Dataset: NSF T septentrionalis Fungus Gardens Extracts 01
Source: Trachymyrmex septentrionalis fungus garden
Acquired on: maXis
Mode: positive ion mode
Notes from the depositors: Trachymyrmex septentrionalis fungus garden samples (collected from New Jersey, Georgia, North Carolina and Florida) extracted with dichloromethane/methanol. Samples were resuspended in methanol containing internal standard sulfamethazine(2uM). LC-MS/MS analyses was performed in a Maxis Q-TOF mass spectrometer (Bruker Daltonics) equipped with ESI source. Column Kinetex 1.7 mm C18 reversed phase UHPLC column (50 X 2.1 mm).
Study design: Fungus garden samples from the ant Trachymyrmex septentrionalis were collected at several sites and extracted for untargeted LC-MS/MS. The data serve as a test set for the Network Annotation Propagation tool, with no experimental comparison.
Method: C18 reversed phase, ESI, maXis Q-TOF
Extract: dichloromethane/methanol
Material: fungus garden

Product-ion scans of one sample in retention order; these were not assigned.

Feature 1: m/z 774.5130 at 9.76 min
{184.0710, 155}
{199.1408, 117}
{291.2241, 113}
{316.1614, 155}
{334.1687, 159}
{352.1799, 139}
{355.0737, 141}
{397.3053, 126}
{408.2494, 117}
{429.8791, 126}
{492.4012, 134}
{600.3471, 136}
{677.4413, 117}
{693.9907, 112}
{713.4786, 172}
{714.4871, 437}
{770.5370, 187}
{774.5177, 1000}

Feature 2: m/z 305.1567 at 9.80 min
{177.1266, 191}
{217.8810, 142}
{233.1603, 105}
{234.9075, 172}
{305.1582, 1000}

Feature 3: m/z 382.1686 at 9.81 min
{165.9744, 152}
{185.1409, 103}
{199.9635, 1000}
{200.9695, 60}
{201.1614, 98}
{214.1649, 69}
{229.0043, 74}
{303.3089, 87}
{341.3594, 47}

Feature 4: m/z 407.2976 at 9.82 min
{190.9743, 286}
{220.0210, 261}
{221.0976, 1000}
{226.1587, 476}
{243.2094, 238}
{247.2427, 278}
{254.1523, 193}
{256.1757, 221}
{284.2964, 201}
{289.8929, 244}
{321.2233, 184}
{336.2243, 178}
{350.2806, 408}
{351.2776, 286}
{364.2176, 193}
{366.3955, 170}
{367.3770, 204}
{383.9242, 261}

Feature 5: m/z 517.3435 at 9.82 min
{235.1499, 41}
{251.0468, 285}
{252.0518, 75}
{307.1113, 833}
{308.1137, 79}
{345.2486, 48}
{363.1711, 1000}
{364.1746, 212}
{381.1836, 41}
{433.3333, 42}

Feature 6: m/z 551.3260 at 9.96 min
{187.1423, 148}
{225.0391, 134}
{251.0429, 178}
{255.2056, 138}
{296.2586, 110}
{299.0674, 129}
{327.0766, 338}
{328.0779, 239}
{383.1422, 930}
{383.2579, 127}
{384.1439, 336}
{385.1517, 114}
{439.2040, 1000}
{440.2052, 306}
{441.2026, 431}
{503.3243, 187}
{531.4922, 122}
{549.3079, 127}

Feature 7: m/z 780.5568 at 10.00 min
{184.0748, 727}
{203.1258, 270}
{300.0686, 248}
{301.0570, 253}
{319.2185, 242}
{355.0719, 945}
{356.0787, 242}
{357.0638, 390}
{358.0581, 264}
{360.0307, 253}
{361.0205, 259}
{371.1033, 524}
{372.0987, 341}
{431.0873, 299}
{705.5710, 346}
{722.6262, 1000}
{723.6317, 275}
{780.5619, 623}

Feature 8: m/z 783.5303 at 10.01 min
{184.0757, 291}
{233.1703, 138}
{237.2214, 122}
{261.1726, 126}
{295.1072, 103}
{357.0630, 245}
{358.0751, 449}
{418.0479, 127}
{448.1162, 114}
{573.4882, 184}
{619.4643, 149}
{649.3970, 140}
{705.5680, 137}
{722.6268, 308}
{723.6196, 119}
{780.5604, 107}
{781.1933, 1000}
{781.5513, 434}

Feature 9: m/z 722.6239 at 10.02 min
{205.2024, 84}
{264.1527, 71}
{293.2278, 112}
{334.1493, 96}
{339.1451, 81}
{360.1712, 88}
{397.3879, 72}
{409.3873, 72}
{455.3268, 77}
{519.3545, 73}
{559.3957, 84}
{599.4613, 79}
{605.5645, 90}
{719.4802, 124}
{719.7012, 82}
{719.9976, 172}
{720.4678, 140}
{722.6309, 1000}

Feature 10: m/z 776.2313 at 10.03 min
{223.0633, 182}
{225.0432, 102}
{281.0491, 102}
{285.0081, 237}
{297.0832, 81}
{299.0618, 402}
{300.0609, 95}
{341.0173, 126}
{355.0684, 1000}
{356.0693, 257}
{357.0649, 168}
{359.0280, 386}
{360.0283, 126}
{371.1022, 108}
{373.0837, 106}
{415.0336, 71}
{429.0868, 236}
{430.0882, 111}

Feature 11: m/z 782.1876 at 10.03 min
{184.0726, 520}
{223.0600, 140}
{225.0456, 330}
{299.0613, 451}
{300.0612, 188}
{301.0609, 206}
{305.0232, 172}
{343.0141, 256}
{355.0702, 428}
{356.0667, 398}
{357.0670, 718}
{358.0690, 403}
{359.0288, 273}
{359.0691, 152}
{361.0292, 215}
{371.1030, 174}
{722.6238, 145}
{782.1862, 1000}

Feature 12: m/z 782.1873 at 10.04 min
{184.0733, 884}
{193.1347, 156}
{281.0452, 171}
{299.0610, 433}
{300.0754, 199}
{302.0583, 186}
{355.0644, 262}
{356.0694, 400}
{357.0666, 562}
{358.0690, 418}
{359.0313, 363}
{359.0652, 300}
{477.0040, 163}
{704.4814, 190}
{705.5461, 236}
{722.6285, 673}
{723.6257, 198}
{782.1882, 1000}

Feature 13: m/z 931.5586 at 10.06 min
{285.0103, 129}
{319.1206, 109}
{501.7542, 117}
{565.2427, 799}
{566.2424, 597}
{567.2408, 149}
{576.2213, 101}
{590.2072, 107}
{594.2397, 111}
{639.2737, 121}
{652.2545, 109}
{653.2602, 1000}
{654.2598, 357}
{657.2754, 151}
{844.5422, 135}
{845.5556, 128}
{917.6152, 141}
{931.5552, 124}

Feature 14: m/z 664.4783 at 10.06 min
{216.1363, 182}
{257.2269, 181}
{279.1499, 157}
{295.1996, 181}
{296.2347, 172}
{380.2011, 221}
{441.2243, 323}
{454.2721, 170}
{492.3279, 237}
{497.3045, 155}
{551.3170, 186}
{552.3533, 438}
{553.3560, 339}
{604.4549, 208}
{630.6060, 175}
{661.4267, 182}
{662.4947, 243}
{664.4761, 1000}

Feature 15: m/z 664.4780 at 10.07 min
{260.1231, 180}
{263.3099, 193}
{329.2810, 156}
{334.1993, 245}
{440.2312, 283}
{492.3302, 248}
{495.2645, 267}
{496.2609, 191}
{510.3408, 160}
{549.3838, 177}
{550.3875, 169}
{552.3478, 362}
{553.3391, 270}
{645.6711, 164}
{661.4835, 210}
{662.4479, 210}
{662.4970, 577}
{664.4812, 1000}

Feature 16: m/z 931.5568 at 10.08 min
{223.0689, 157}
{255.1672, 143}
{375.3189, 147}
{547.4036, 124}
{565.2400, 866}
{566.2484, 921}
{567.2516, 189}
{621.2211, 114}
{626.2645, 303}
{653.2590, 815}
{654.2582, 1000}
{655.2618, 238}
{659.4918, 120}
{665.5255, 112}
{844.5588, 162}
{899.5280, 155}
{903.5574, 208}
{931.5455, 193}

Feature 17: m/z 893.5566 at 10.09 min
{539.2429, 1000}
{540.2419, 482}
{541.2458, 108}
{583.2275, 61}
{614.2479, 60}
{615.2575, 228}
{616.2653, 147}
{893.5523, 167}

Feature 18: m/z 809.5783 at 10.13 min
{203.1262, 157}
{219.1565, 111}
{221.1292, 92}
{233.1873, 90}
{261.1701, 137}
{291.2157, 191}
{336.1469, 114}
{360.1367, 91}
{363.1590, 123}
{377.2502, 97}
{380.1719, 325}
{436.2364, 294}
{450.2819, 115}
{492.2921, 192}
{599.5056, 1000}
{600.5051, 344}
{601.5117, 107}
{675.6104, 99}

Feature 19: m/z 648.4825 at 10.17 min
{190.1222, 242}
{217.1223, 213}
{245.1141, 192}
{266.1815, 184}
{286.1449, 201}
{287.1464, 313}
{304.1503, 447}
{322.1677, 181}
{323.1752, 192}
{332.2191, 207}
{360.2115, 173}
{378.2261, 921}
{379.2374, 164}
{388.2881, 360}
{406.2298, 337}
{462.2829, 195}
{469.3303, 170}
{646.2523, 1000}

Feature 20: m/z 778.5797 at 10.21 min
{184.0741, 110}
{185.0684, 13}
{204.1812, 11}
{223.0584, 19}
{321.1364, 11}
{355.0726, 28}
{356.0643, 12}
{357.0640, 16}
{360.0306, 15}
{361.1777, 11}
{369.1306, 11}
{438.2098, 14}
{450.2182, 13}
{518.3123, 19}
{775.5311, 16}
{775.5561, 19}
{776.5505, 12}
{778.5801, 1000}

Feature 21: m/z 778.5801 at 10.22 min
{184.0729, 119}
{186.0831, 13}
{223.1323, 10}
{247.1629, 9}
{267.0877, 9}
{286.0148, 9}
{290.2061, 8}
{355.0668, 36}
{357.0879, 7}
{373.0935, 11}
{376.1685, 8}
{404.1833, 7}
{417.0375, 9}
{430.0900, 10}
{603.4158, 7}
{663.4117, 7}
{775.5302, 8}
{778.5805, 1000}

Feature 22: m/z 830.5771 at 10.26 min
{215.1105, 99}
{235.0920, 100}
{271.1165, 132}
{274.1780, 90}
{289.1537, 93}
{297.1252, 93}
{306.1701, 137}
{311.0809, 114}
{335.1720, 87}
{381.2935, 80}
{400.9825, 91}
{528.2602, 96}
{705.4717, 98}
{770.5414, 124}
{795.6586, 100}
{828.5325, 148}
{828.5842, 155}
{830.5757, 1000}

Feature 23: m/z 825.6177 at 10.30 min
{231.1073, 123}
{288.1599, 212}
{296.1187, 129}
{306.1705, 134}
{306.2033, 133}
{314.1436, 144}
{316.1519, 241}
{332.1520, 256}
{334.1668, 1000}
{335.1682, 517}
{344.1743, 154}
{350.1588, 264}
{352.1732, 824}
{353.1754, 169}
{410.3624, 180}
{427.3591, 177}
{486.3440, 134}
{543.1904, 170}

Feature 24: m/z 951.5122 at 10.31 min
{539.2393, 473}
{540.2513, 167}
{595.1491, 165}
{599.1334, 173}
{605.2032, 350}
{615.2662, 432}
{616.2661, 262}
{639.1512, 245}
{643.1428, 177}
{674.2151, 234}
{693.4319, 169}
{874.0913, 245}
{893.5556, 1000}
{894.5646, 741}
{895.5290, 217}
{949.4743, 167}
{949.5632, 171}
{949.6324, 200}

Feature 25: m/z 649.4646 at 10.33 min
{190.1482, 56}
{213.0747, 120}
{214.0799, 121}
{214.1267, 55}
{223.0616, 57}
{326.2754, 73}
{360.2169, 66}
{363.1693, 66}
{477.3101, 128}
{535.3356, 98}
{536.3242, 66}
{537.3391, 292}
{538.3427, 79}
{589.4554, 92}
{590.4529, 124}
{647.4521, 449}
{647.6301, 103}
{649.4647, 1000}

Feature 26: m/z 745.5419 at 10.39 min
{189.1304, 95}
{205.0891, 67}
{225.1119, 58}
{251.1028, 106}
{253.1080, 153}
{308.1528, 280}
{309.1472, 94}
{572.3867, 89}
{600.5037, 192}
{601.5150, 120}
{632.4163, 86}
{684.5162, 246}
{685.5139, 183}
{686.5298, 67}
{688.4996, 64}
{742.5168, 115}
{743.5359, 71}
{745.5444, 1000}

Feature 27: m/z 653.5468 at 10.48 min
{190.0844, 84}
{190.1230, 97}
{191.1365, 63}
{192.1393, 313}
{220.0978, 56}
{254.1457, 74}
{262.1079, 758}
{264.1234, 1000}
{280.1192, 116}
{282.1350, 144}
{334.2479, 61}
{380.3157, 78}
{392.2389, 56}
{432.2400, 165}
{544.3596, 295}
{545.3672, 69}
{596.3788, 141}
{651.4270, 59}

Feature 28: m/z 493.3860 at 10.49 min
{209.1909, 47}
{221.1302, 62}
{240.0710, 51}
{247.1355, 43}
{269.1285, 95}
{309.0998, 60}
{319.7924, 58}
{353.2234, 42}
{381.2601, 1000}
{381.3345, 62}
{382.1650, 50}
{382.2629, 172}
{463.4903, 45}
{491.5108, 61}
{493.3866, 591}

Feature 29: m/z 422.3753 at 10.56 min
{180.0542, 118}
{195.1307, 161}
{212.0271, 104}
{260.8842, 113}
{285.2963, 84}
{309.9762, 171}
{322.2512, 71}
{336.2614, 133}
{341.9629, 102}
{365.1571, 146}
{389.2198, 62}
{406.2311, 53}
{420.4190, 73}
{422.3751, 1000}

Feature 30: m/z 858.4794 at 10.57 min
{194.9992, 164}
{206.1336, 135}
{255.0674, 122}
{268.1860, 173}
{309.0809, 140}
{358.0732, 135}
{359.9677, 171}
{365.1470, 140}
{379.2670, 151}
{427.2534, 1000}
{428.2643, 211}
{429.2577, 286}
{519.3141, 127}
{544.0031, 123}
{560.3184, 123}
{608.4229, 150}
{841.4595, 168}
{855.1896, 133}
